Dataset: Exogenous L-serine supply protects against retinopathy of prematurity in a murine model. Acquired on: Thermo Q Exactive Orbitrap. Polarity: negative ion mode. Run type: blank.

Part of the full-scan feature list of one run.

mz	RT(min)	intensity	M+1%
205.0718	28.03	7.6e3	-
184.0615	28.03	5.4e3	-
76.9567	28.05	9.9e3	-
100.0391	28.05	6.4e3	-
88.4870	28.05	6.2e3	-
69.9155	28.05	5.9e3	-
200.0564	28.05	5.4e3	-
262.9326	28.05	5.3e3	-
134.0387	28.05	5.1e3	-
172.9160	28.07	2.9e4	-
118.9925	28.07	9.2e3	-
216.9205	28.10	1.6e4	-
106.0199	28.10	5.5e3	-
131.0349	28.14	2.9e4	-
136.9351	28.14	2.1e4	-
171.0664	28.14	1.4e4	-
119.0600	28.19	5.2e3	-
149.0455	28.21	1.5e4	-
216.9204	28.21	1.4e4	-
118.9408	28.21	5.2e3	-
183.0662	28.21	5.2e3	-
119.0392	28.23	9.2e3	-
134.0709	28.23	5.9e3	-
84.6912	28.28	6.9e3	-
117.0191	28.28	6.1e3	-
78.3832	28.32	6.5e3	-
294.8982	28.32	5.4e3	-
341.1077	28.32	5.3e3	-
172.9153	28.35	3.0e4	-
216.9205	28.37	1.7e4	-
158.0346	28.37	5.2e3	-
109.9406	28.37	5.1e3	-
106.0199	28.37	5.1e3	-
76.9807	28.42	8.8e3	-
134.8636	28.42	6.2e3	-
110.0427	28.42	5.9e3	-
139.9975	28.42	5.3e3	-
117.0191	28.44	6.9e3	-
89.0132	28.44	6.8e3	-
173.0818	28.44	5.6e3	-
